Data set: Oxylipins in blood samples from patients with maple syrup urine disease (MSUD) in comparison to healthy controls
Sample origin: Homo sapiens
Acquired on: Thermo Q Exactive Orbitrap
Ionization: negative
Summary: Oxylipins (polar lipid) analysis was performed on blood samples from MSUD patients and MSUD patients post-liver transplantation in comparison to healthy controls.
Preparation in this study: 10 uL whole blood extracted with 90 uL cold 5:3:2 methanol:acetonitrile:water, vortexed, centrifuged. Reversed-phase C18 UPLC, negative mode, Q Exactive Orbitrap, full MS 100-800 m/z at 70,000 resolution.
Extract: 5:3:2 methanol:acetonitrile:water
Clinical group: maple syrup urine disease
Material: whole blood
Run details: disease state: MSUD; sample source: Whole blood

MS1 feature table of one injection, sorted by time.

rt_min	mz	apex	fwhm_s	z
1.14	155.070	9.1e4	4	-
1.16	532.197	1.0e5	5	-
1.16	497.044	9.9e4	5	-
1.16	492.166	8.6e4	3	-
1.16	344.017	8.0e4	5	-
1.16	429.011	8.0e4	2	-
1.16	376.043	7.9e4	9	-
1.16	165.085	7.7e4	5	-
1.16	127.039	2.3e5	11	-
1.16	315.135	1.6e5	2	-
1.16	474.192	8.1e4	2	-
1.17	381.107	5.7e5	2	1
1.17	457.103	1.7e5	2	-
1.17	218.996	1.4e5	2	-
1.17	397.081	1.3e5	1	-
1.17	201.037	1.2e5	27	-
1.17	298.010	1.2e5	3	-
1.17	292.032	9.8e4	2	-
1.17	204.088	7.3e4	3	-
1.17	236.009	2.7e5	4	-
1.17	308.009	1.9e5	3	-
1.17	298.000	1.4e5	3	-
1.17	498.105	1.4e5	3	-
1.17	135.030	1.3e5	11	-
1.17	248.140	1.1e5	14	-
1.17	263.115	8.5e4	3	-
1.17	238.006	8.3e4	2	-
1.17	150.055	8.2e4	3	-
1.17	119.060	8.2e4	2	-
1.17	104.024	7.9e4	3	-
1.17	223.120	6.7e4	2	-
1.18	185.081	2.0e5	15	-
1.18	132.044	9.4e4	3	-
1.18	276.028	8.7e4	3	-
1.18	239.092	8.0e4	6	-
1.19	277.156	4.1e5	3	1
1.19	559.172	1.2e5	4	-
1.19	191.947	1.0e5	55	-
1.19	127.075	6.3e4	2	-
1.19	215.093	1.9e5	26	-
1.19	127.014	1.6e5	137	-
1.19	371.002	1.1e5	16	-
1.19	208.973	8.2e4	3	-
1.20	420.181	3.0e5	3	-
1.20	330.096	1.9e5	3	-
1.20	235.072	1.3e5	4	-
1.20	159.938	6.7e4	1	-
1.21	269.080	3.9e5	3	-
1.21	130.060	1.8e5	2	-
1.21	329.124	1.5e5	3	-
1.21	547.957	1.3e5	43	-
1.21	136.963	1.2e5	27	-
1.22	101.059	2.4e5	5	-
1.22	272.162	2.4e5	3	-
1.22	543.140	1.3e5	5	-
1.22	264.988	1.2e5	3	-
1.22	266.115	1.0e5	9	-
1.22	356.992	9.5e4	5	-
1.22	327.935	9.0e4	5	-
1.22	131.089	8.7e4	17	-
1.22	216.928	6.7e4	4	-
1.22	402.995	6.7e4	3	-
1.22	267.955	6.4e4	3	-
1.22	249.014	5.4e5	4	-
1.22	243.036	5.1e5	4	-
1.22	189.112	5.1e5	3	-
1.22	455.124	4.7e5	4	1
1.22	343.071	4.0e5	3	-
1.22	277.984	4.0e5	4	-
1.22	266.956	3.9e5	52	-
1.22	604.906	2.7e5	57	-
1.22	246.941	2.6e5	59	-
1.22	297.075	2.5e5	3	-
1.22	688.332	2.2e5	3	1
1.22	213.017	2.0e5	4	-
1.22	362.041	2.0e5	3	-
1.22	227.032	1.9e5	4	-
1.22	269.101	1.9e5	4	-
1.22	327.001	1.8e5	5	-
1.22	170.081	1.8e5	6	-
1.22	496.040	1.6e5	4	-
1.22	327.094	1.4e5	3	-
1.22	209.045	1.3e5	4	-
1.22	349.089	1.3e5	3	-
1.22	316.167	1.2e5	3	-
1.22	361.044	1.1e5	3	-
1.22	407.895	1.1e5	26	-
1.22	532.197	1.1e5	3	-
1.22	427.128	1.0e5	2	-
1.22	225.088	1.0e5	4	-
1.22	310.976	9.8e4	3	-
1.22	310.985	9.5e4	4	-
1.22	285.146	9.5e4	5	-
1.22	311.024	9.1e4	4	-
1.22	278.981	8.3e4	3	-
1.22	190.004	7.8e4	3	-
1.22	380.016	7.6e4	4	-
1.22	594.877	7.6e4	7	-
1.22	688.964	7.2e4	3	-
1.22	302.052	7.2e4	2	-
